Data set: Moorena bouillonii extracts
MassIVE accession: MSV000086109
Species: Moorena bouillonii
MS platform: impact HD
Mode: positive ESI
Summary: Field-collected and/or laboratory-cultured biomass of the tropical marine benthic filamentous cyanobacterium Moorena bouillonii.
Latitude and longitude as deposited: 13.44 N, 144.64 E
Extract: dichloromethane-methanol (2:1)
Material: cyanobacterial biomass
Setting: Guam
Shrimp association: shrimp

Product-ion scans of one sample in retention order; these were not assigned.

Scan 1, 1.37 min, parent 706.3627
[706.362,100] / [622.341,14] / [623.343,6]
[431.242,3] / [624.343,2] / [500.266,2]
[277.141,1] / [400.199,1] / [501.271,1]
[420.217,1] / [432.243,1] / [542.244,1]
[273.095,1] / [625.336,1] / [292.108,1]

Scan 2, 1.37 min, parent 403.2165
[164.086,100] / [248.114,45] / [165.089,12]
[327.175,9] / [325.135,9] / [400.276,9]
[401.279,8] / [309.161,7] / [121.039,7]
[190.066,6] / [307.124,5] / [249.119,3]
[276.108,3] / [150.067,3] / [291.152,3]
[162.068,3] / [115.934,2]

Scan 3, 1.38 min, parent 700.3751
[292.107,100] / [264.110,97] / [419.212,72]
[546.315,39] / [420.215,20] / [293.110,17]
[547.320,13] / [265.113,12] / [164.086,12]
[149.037,11] / [306.121,11] / [278.128,5]
[622.339,4] / [294.110,3] / [421.221,3]
[433.233,3] / [548.321,3] / [282.149,2]

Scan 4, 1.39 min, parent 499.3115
[499.311,100] / [345.206,19] / [361.202,15]
[497.295,5] / [346.210,3] / [362.207,3]
[343.188,1] / [347.213,1] / [344.195,1]
[359.185,1]

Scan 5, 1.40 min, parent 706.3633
[706.362,100] / [622.338,13] / [623.341,5]
[431.239,3] / [500.270,2] / [624.354,1]
[309.164,1] / [501.276,1] / [170.060,1]
[292.109,1] / [437.189,1] / [432.245,1]
[296.104,1] / [164.086,1] / [669.193,1]
[567.155,1] / [703.170,1] / [420.223,1]
[400.197,1] / [542.230,1] / [264.112,1]
[644.003,1] / [667.192,1] / [293.111,1]

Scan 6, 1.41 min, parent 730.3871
[322.119,100] / [449.224,76] / [156.043,49]
[576.326,33] / [288.148,19] / [450.226,18]
[323.122,16] / [577.332,12] / [289.154,11]
[164.085,11] / [156.080,10] / [189.072,10]
[190.070,7] / [121.039,7] / [224.147,6]
[128.081,6] / [294.122,5] / [451.229,4]
[99.015,4] / [248.113,4] / [324.125,4]
[578.331,4] / [290.126,3] / [203.088,3]
[157.046,3] / [204.085,3] / [128.045,3]
[255.191,3]

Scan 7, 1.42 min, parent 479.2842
[479.284,100] / [343.190,23] / [168.081,12]
[185.109,8] / [136.051,7] / [323.223,5]
[344.193,5] / [339.219,4] / [153.080,2]
[169.083,1] / [477.269,1] / [186.113,1]
[109.073,1] / [324.227,1] / [127.086,1]
[340.222,1] / [137.055,1] / [345.196,1]

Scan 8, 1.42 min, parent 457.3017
[168.081,100] / [321.207,56] / [185.109,56]
[136.051,52] / [322.210,13] / [153.080,12]
[169.084,11] / [186.112,6] / [137.055,6]
[289.179,3] / [109.074,2] / [95.056,2]

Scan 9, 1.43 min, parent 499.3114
[499.311,100] / [345.206,18] / [361.201,15]
[497.296,4] / [362.204,4] / [346.208,3]
[343.191,1] / [344.195,1] / [363.209,1]
[359.189,1] / [329.174,1]

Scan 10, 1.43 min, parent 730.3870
[322.119,100] / [449.224,74] / [156.043,41]
[576.327,32] / [323.122,22] / [450.228,20]
[288.148,20] / [289.155,13] / [577.331,13]
[189.072,11] / [156.079,10] / [164.085,9]
[190.068,9] / [294.123,9] / [121.038,9]
[99.015,6] / [224.149,5] / [128.081,5]
[248.113,4] / [451.230,3] / [204.085,3]
[260.116,3] / [157.047,3] / [203.088,3]
[161.037,3] / [578.337,3] / [225.155,3]
[249.120,2]

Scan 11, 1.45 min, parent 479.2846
[479.284,100] / [343.190,23] / [344.194,5]
[168.081,2] / [185.109,2] / [477.268,1]
[136.051,1] / [323.223,1] / [339.218,1]
[345.196,1] / [476.276,1]

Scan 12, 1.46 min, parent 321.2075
[168.081,100] / [136.051,80] / [185.109,19]
[169.084,11] / [153.080,9] / [137.055,8]
[108.052,7] / [95.056,4] / [109.073,3]
[81.037,2] / [150.069,2] / [67.020,2]
[321.207,2] / [108.017,2]

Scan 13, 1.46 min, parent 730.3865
[322.119,100] / [449.224,74] / [156.043,42]
[576.326,35] / [450.227,22] / [323.122,19]
[288.149,18] / [577.330,14] / [294.123,13]
[189.073,12] / [289.154,9] / [156.080,9]
[121.038,8] / [190.068,8] / [164.086,7]
[99.014,6] / [224.149,6] / [128.082,4]
[451.232,4] / [203.090,4] / [204.085,4]
[234.097,3] / [248.113,3] / [128.046,3]
[157.047,3] / [578.330,3] / [324.124,3]
[277.118,2]

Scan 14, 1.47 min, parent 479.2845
[479.285,100] / [343.191,22] / [344.194,5]
[477.270,2] / [168.081,2] / [476.276,1]
[185.110,1] / [476.778,1] / [136.051,1]
[323.223,1] / [339.220,1] / [377.168,1]
[345.195,1]

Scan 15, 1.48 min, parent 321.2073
[168.081,100] / [136.051,81] / [185.109,19]
[169.084,9] / [153.080,9] / [137.055,7]
[108.053,7] / [95.056,3] / [67.020,3]
[109.074,3] / [321.207,2] / [81.038,2]
[108.017,2]

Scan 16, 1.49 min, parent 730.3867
[322.119,100] / [449.223,72] / [156.044,44]
[576.327,33] / [450.227,21] / [323.122,19]
[288.148,18] / [294.121,13] / [577.328,11]
[289.155,11] / [189.072,10] / [164.086,8]
[190.069,8] / [156.080,8] / [121.039,7]
[224.149,5] / [248.113,5] / [99.015,4]
[204.085,4] / [451.229,4] / [128.082,3]
[203.088,3] / [157.046,3] / [306.121,3]
[234.097,3] / [128.045,3] / [578.333,3]
[249.120,3]

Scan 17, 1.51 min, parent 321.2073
[168.081,100] / [136.051,78] / [185.110,17]
[169.084,8] / [137.055,7] / [153.080,6]
[108.053,5] / [109.073,3] / [81.038,3]
[67.020,3] / [95.056,2] / [321.207,2]
[150.069,2]

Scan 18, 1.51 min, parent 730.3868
[322.119,100] / [449.224,73] / [156.044,41]
[576.327,31] / [450.227,20] / [323.122,19]
[288.148,15] / [289.155,12] / [189.072,11]
[577.330,11] / [190.069,9] / [121.038,8]
[164.085,7] / [156.080,6] / [294.122,6]
[224.149,5] / [99.015,4] / [451.229,4]
[203.088,3] / [248.113,3] / [157.047,3]
[278.124,3] / [204.086,3] / [128.045,3]
[578.334,3] / [128.081,3] / [306.123,3]
[324.124,2]

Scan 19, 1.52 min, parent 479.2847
[479.285,100] / [343.191,23] / [344.194,5]
[477.271,2] / [341.174,1] / [345.195,1]
[476.277,1] / [476.777,1] / [168.081,1]

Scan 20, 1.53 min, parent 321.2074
[168.081,100] / [136.051,83] / [185.109,19]
[169.084,9] / [153.080,8] / [137.056,6]
[108.053,5] / [95.055,3] / [93.039,3]
[81.038,3] / [109.073,3] / [321.205,2]

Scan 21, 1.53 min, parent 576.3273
[321.208,100] / [322.120,85] / [156.044,68]
[449.223,48] / [288.148,41] / [161.038,28]
[168.080,27] / [185.109,21] / [136.051,18]
[289.153,18] / [224.146,17] / [189.074,17]
[121.038,16] / [164.086,16] / [322.211,14]
[309.163,14] / [190.070,12] / [231.070,11]
[182.099,10] / [450.224,10] / [128.045,10]
[323.118,10] / [294.126,9] / [248.115,9]
[332.019,8] / [511.220,8] / [99.014,7]
[118.061,7]

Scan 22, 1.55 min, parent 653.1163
[174.002,100] / [196.024,86] / [216.016,55]
[214.037,54] / [404.086,28] / [653.115,21]
[362.075,19] / [440.064,12] / [406.084,9]
[197.027,9] / [442.061,8] / [207.017,8]
[107.057,8] / [175.004,7] / [617.138,7]
[217.019,7] / [398.053,6] / [215.039,6]
[364.073,6] / [127.992,6] / [143.038,6]
[405.088,5] / [171.037,5] / [178.011,5]
[198.020,4] / [175.997,4] / [545.079,4]
[400.052,4]

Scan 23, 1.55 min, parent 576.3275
[321.207,100] / [322.119,83] / [156.043,58]
[288.148,48] / [168.081,44] / [449.222,42]
[161.037,39] / [136.051,36] / [185.109,36]
[294.120,28] / [322.211,25] / [289.152,22]
[323.124,22] / [164.086,22] / [189.073,18]
[182.096,18] / [190.070,16] / [99.014,15]
[216.015,14] / [165.090,12] / [157.047,12]
[118.060,12] / [234.099,11] / [450.228,11]
[105.043,11] / [100.083,10] / [107.058,10]
[576.326,10]

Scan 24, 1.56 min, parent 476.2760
[343.191,100] / [321.208,33] / [476.276,19]
[344.194,14] / [168.081,13] / [185.109,12]
[322.211,7] / [136.051,7] / [341.176,6]
[323.221,3] / [408.229,3] / [377.168,2]
[257.122,2] / [153.079,2]

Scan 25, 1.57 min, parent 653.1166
[174.001,100] / [196.024,83] / [216.016,53]
[214.036,49] / [404.087,24] / [362.074,18]
[653.116,17] / [440.064,11] / [127.991,8]
[197.027,7] / [406.083,7] / [442.063,7]
[107.057,7] / [175.005,7] / [178.012,6]
[215.039,6] / [364.072,5] / [171.036,5]
[405.089,5] / [398.054,5] / [207.017,5]
[617.139,5] / [143.039,4] / [175.999,4]
[217.019,4] / [170.006,4] / [186.002,4]
[363.079,4]

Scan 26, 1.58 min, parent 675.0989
[639.121,100] / [424.090,81] / [641.119,38]
[640.124,33] / [426.088,26] / [675.098,26]
[425.094,18] / [482.080,17] / [642.121,9]
[484.076,5] / [427.091,5] / [236.020,4]
[483.083,3] / [643.118,2] / [352.031,2]

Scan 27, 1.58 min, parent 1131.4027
[675.099,100] / [677.096,75] / [639.122,54]
[676.102,31] / [678.099,22] / [641.119,22]
[640.125,16] / [679.094,14] / [479.284,13]
[642.122,6] / [424.091,6] / [655.114,5]
[480.288,4] / [680.097,3]

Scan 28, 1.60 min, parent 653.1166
[174.002,100] / [196.024,79] / [214.036,50]
[216.016,47] / [404.087,24] / [362.075,16]
[653.116,14] / [440.064,10] / [127.991,9]
[197.028,9] / [406.084,8] / [175.004,8]
[107.057,7] / [178.012,7] / [442.062,6]
[207.016,5] / [398.053,5] / [171.037,5]
[364.072,5] / [617.138,5] / [143.039,5]
[215.041,4] / [217.019,4] / [405.091,4]
[400.050,4] / [175.998,4] / [170.007,4]
[209.014,3]

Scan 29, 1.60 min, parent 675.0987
[639.121,100] / [424.090,83] / [641.119,43]
[640.124,34] / [426.088,29] / [675.098,25]
[425.094,19] / [482.080,16] / [642.123,10]
[484.076,7] / [427.089,5] / [483.084,4]
[236.021,3] / [643.119,3] / [352.030,2]

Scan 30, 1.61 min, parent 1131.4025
[675.099,100] / [677.096,79] / [639.122,57]
[676.102,32] / [641.119,23] / [678.098,20]
[640.124,16] / [679.095,13] / [479.284,10]
[642.122,6] / [424.091,5] / [655.114,4]
[680.094,3] / [480.287,3] / [426.086,2]

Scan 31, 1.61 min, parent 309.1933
[268.214,100] / [235.116,56] / [250.203,54]
[269.218,18] / [257.093,18] / [81.037,15]
[251.206,13] / [307.143,13] / [121.036,12]
[135.092,11] / [182.133,8] / [109.074,8]
[233.175,8] / [275.100,7] / [95.054,7]
[93.039,7] / [227.079,6] / [241.112,6]
[194.108,6] / [292.219,6] / [236.123,5]
[79.022,5] / [121.075,5] / [149.110,5]
[168.118,5] / [98.069,5] / [293.194,5]
[222.202,5]

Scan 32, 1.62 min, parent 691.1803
[215.068,100] / [198.040,89] / [211.036,75]
[239.033,40] / [453.124,26] / [200.020,24]
[691.179,19] / [435.110,15] / [193.025,13]
[199.042,12] / [86.065,10] / [216.071,10]
[212.039,9] / [455.128,8] / [449.102,8]
[477.097,8] / [180.028,7] / [182.007,6]
[129.970,6] / [454.128,5] / [417.155,5]
[451.099,5] / [655.202,5] / [238.050,5]
[436.112,5] / [121.075,5] / [479.095,4]
[280.106,4]

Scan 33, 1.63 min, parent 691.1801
[198.040,100] / [215.068,94] / [211.036,85]
[239.034,41] / [200.020,28] / [453.125,25]
[691.180,19] / [435.111,15] / [193.025,14]
[86.065,14] / [199.042,12] / [216.071,9]
[182.008,9] / [180.028,9] / [212.039,8]
[449.102,8] / [455.129,8] / [417.155,6]
[454.126,6] / [477.098,6] / [121.075,6]
[451.101,6] / [129.971,6] / [436.112,5]
[479.095,4] / [655.203,4] / [238.049,4]
[240.038,4]

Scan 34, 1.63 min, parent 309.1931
[268.214,100] / [250.203,72] / [235.115,69]
[95.056,19] / [269.216,18] / [307.145,13]
[81.038,13] / [168.119,12] / [182.134,12]
[233.173,10] / [236.117,10] / [121.039,10]
[251.206,10] / [239.082,8] / [275.103,8]
[135.095,7] / [257.094,7] / [105.044,7]
[292.215,7] / [107.059,6] / [121.075,6]
[241.111,6] / [109.074,6] / [149.108,5]
[161.024,5] / [234.176,5] / [147.092,5]
[84.051,4]

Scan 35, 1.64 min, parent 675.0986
[639.121,100] / [424.090,80] / [641.119,42]
[640.125,32] / [675.098,27] / [426.088,23]
[425.094,17] / [482.081,16] / [642.123,10]
[484.079,6] / [427.093,5] / [236.019,4]
[483.084,3] / [643.116,3]

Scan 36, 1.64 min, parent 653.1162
[174.002,100] / [196.024,89] / [216.016,56]
[214.036,53] / [246.026,30] / [404.086,27]
[347.070,25] / [362.075,19] / [329.080,19]
[653.114,19] / [440.066,12] / [406.085,11]
[197.027,10] / [348.068,8] / [175.005,8]
[442.061,8] / [255.031,8] / [127.991,8]
[207.016,7] / [178.012,7] / [215.039,7]
[171.037,6] / [143.039,6] / [617.139,6]
[217.018,5] / [107.058,5] / [405.092,5]
[398.053,5]

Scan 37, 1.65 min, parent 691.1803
[198.040,100] / [215.068,93] / [211.036,82]
[239.033,39] / [200.020,30] / [453.124,24]
[691.178,18] / [193.025,16] / [435.110,14]
[199.043,12] / [86.065,12] / [216.070,11]
[180.028,10] / [212.039,9] / [182.008,9]
[455.128,8] / [449.102,7] / [477.096,6]
[121.075,6] / [129.971,6] / [238.049,5]
[454.128,5] / [451.099,5] / [417.154,5]
[479.094,5] / [240.037,4] / [436.110,4]
[221.021,4]

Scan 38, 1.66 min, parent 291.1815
[164.085,100] / [291.181,58] / [99.014,47]
[149.061,13] / [165.088,12] / [121.038,7]
[123.056,6] / [95.054,6] / [131.061,5]

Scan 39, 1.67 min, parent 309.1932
[268.215,100] / [235.115,74] / [250.201,61]
[269.219,15] / [168.117,15] / [236.120,12]
[307.147,11] / [95.055,10] / [251.207,9]
[109.072,8] / [135.093,7] / [275.104,6]
[93.040,6] / [233.176,6] / [107.057,6]
[257.091,6] / [81.037,5] / [147.092,5]
[123.091,5] / [121.077,5] / [182.135,5]
[239.084,4] / [154.100,4] / [83.054,4]
[232.189,4] / [194.139,3] / [67.020,3]
[263.146,3]

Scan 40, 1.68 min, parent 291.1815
[164.085,100] / [99.015,52] / [291.181,25]
[165.090,14] / [149.062,9] / [123.054,6]
[249.172,5] / [132.056,3] / [119.058,3]
[100.020,3] / [150.063,3] / [241.090,3]
[91.023,3] / [248.117,3] / [273.093,2]

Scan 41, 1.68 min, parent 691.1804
[215.068,100] / [198.040,100] / [211.037,81]
[239.033,43] / [200.020,28] / [453.125,25]
[691.180,18] / [435.111,14] / [193.025,13]
[86.065,13] / [199.041,10] / [216.072,10]
[180.028,9] / [212.039,9] / [455.130,9]
[449.103,8] / [182.008,8] / [477.097,7]
[217.082,7] / [121.075,7] / [417.156,6]
[238.050,6] / [451.098,6] / [129.970,5]
[436.112,5] / [454.129,5] / [240.036,5]
[479.093,4]

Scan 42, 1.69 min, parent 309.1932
[268.214,100] / [235.115,86] / [250.203,56]
[269.216,19] / [168.117,19] / [236.119,18]
[251.202,17] / [109.074,11] / [135.091,11]
[81.038,10] / [307.146,9] / [93.041,9]
[121.038,8] / [95.055,7] / [257.093,7]
[91.022,7] / [194.134,7] / [233.174,6]
[239.077,6] / [123.091,5] / [275.102,5]
[293.199,5] / [212.149,4] / [245.094,4]
[97.072,4] / [107.057,4] / [133.076,4]
[147.095,4]

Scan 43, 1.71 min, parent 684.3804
[290.127,100] / [164.086,97] / [99.015,37]
[530.321,24] / [403.217,21] / [291.131,18]
[201.051,14] / [165.089,12] / [184.023,11]
[623.134,10] / [305.175,9] / [121.075,9]
[262.131,8] / [100.083,8] / [531.324,7]
[224.148,7] / [401.089,7] / [587.157,6]
[404.220,6] / [395.070,6] / [359.093,5]
[624.137,5] / [383.077,5] / [625.133,4]
[277.178,4] / [357.095,4] / [585.160,3]
[159.053,3]

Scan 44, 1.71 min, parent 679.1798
[201.051,100] / [184.023,72] / [621.137,67]
[585.160,67] / [164.086,63] / [290.127,62]
[401.089,59] / [623.134,51] / [121.075,50]
[383.077,47] / [357.095,45] / [157.056,34]
[385.091,33] / [393.073,33] / [587.156,29]
[99.015,26] / [622.139,22] / [586.163,22]
[641.120,22] / [395.072,21] / [213.053,20]
[421.069,20] / [679.180,19] / [441.122,16]
[530.321,15] / [403.216,15] / [201.015,15]
[423.066,15]

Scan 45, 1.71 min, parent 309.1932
[268.215,100] / [235.115,73] / [250.202,49]
[269.217,14] / [168.118,11] / [233.174,11]
[95.056,9] / [307.149,9] / [154.100,8]
[251.206,8] / [257.091,8] / [236.117,7]
[121.075,7] / [119.059,6] / [217.060,6]
[81.038,6] / [239.080,6] / [93.039,5]
[213.062,5] / [97.035,5] / [247.072,5]
[147.092,5] / [121.037,4] / [131.061,4]
[135.095,4] / [293.204,4] / [169.126,4]
[99.051,4]

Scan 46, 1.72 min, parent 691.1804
[215.068,100] / [198.040,97] / [211.036,83]
[239.034,44] / [200.020,28] / [453.125,27]
[691.180,22] / [435.111,15] / [193.025,14]
[216.070,12] / [199.041,12] / [86.065,12]
[455.130,8] / [182.008,8] / [212.039,8]
[180.028,8] / [477.097,7] / [449.103,7]
[451.098,6] / [417.156,6] / [121.075,6]
[436.110,5] / [238.050,5] / [129.971,5]
[221.022,5] / [454.129,5] / [479.095,4]
[240.037,4]

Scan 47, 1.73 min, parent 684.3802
[164.086,100] / [290.127,96] / [99.015,39]
[530.319,24] / [291.130,20] / [403.216,19]
[201.051,13] / [165.089,11] / [184.023,10]
[305.175,10] / [623.134,10] / [262.130,9]
[121.075,8] / [100.083,8] / [224.148,7]
[531.323,7] / [587.157,6] / [401.088,6]
[404.219,5] / [383.076,5] / [395.071,5]
[359.093,5] / [624.136,5] / [277.179,4]
[432.279,4] / [625.133,4] / [159.053,4]
[357.095,4]

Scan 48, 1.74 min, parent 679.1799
[201.051,100] / [290.127,70] / [184.023,68]
[164.086,68] / [621.137,67] / [585.159,59]
[401.089,52] / [121.075,50] / [623.133,44]
[383.078,42] / [357.095,41] / [157.056,35]
[393.073,31] / [385.091,30] / [99.015,23]
[587.157,22] / [622.139,21] / [213.053,21]
[421.070,20] / [395.071,19] / [586.162,19]
[441.121,18] / [679.180,17] / [201.015,15]
[530.320,15] / [403.215,14] / [359.092,14]
[423.066,12]

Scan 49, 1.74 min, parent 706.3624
[706.363,100] / [667.182,7] / [703.161,5]
[665.186,3] / [609.141,3] / [312.111,3]
[704.162,3] / [417.224,3] / [668.187,3]
[304.135,2] / [427.210,2] / [215.068,1]
[565.146,1] / [666.189,1] / [607.141,1]
[691.180,1] / [610.141,1] / [669.180,1]
[211.038,1] / [608.322,1] / [198.040,1]
[563.153,1] / [164.085,1] / [418.229,1]
[313.115,1] / [239.033,1] / [397.204,1]
[608.146,1]

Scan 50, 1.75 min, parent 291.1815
[164.086,100] / [99.015,55] / [291.181,16]
[149.061,12] / [165.085,8] / [119.058,4]
[132.056,4] / [100.019,3] / [166.092,3]
[133.064,2] / [135.055,2]

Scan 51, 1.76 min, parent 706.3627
[706.363,100] / [667.183,6] / [703.161,4]
[665.185,3] / [312.111,3] / [417.223,3]
[609.140,3] / [668.184,2] / [704.162,2]
[427.208,2] / [304.135,2] / [666.187,1]
[607.141,1] / [565.150,1] / [215.068,1]
[610.141,1] / [669.186,1] / [198.040,1]
[397.205,1] / [164.085,1] / [418.228,1]
[608.145,1] / [608.322,1] / [563.151,1]
[211.036,1] / [428.210,1] / [691.180,1]
[423.281,1]
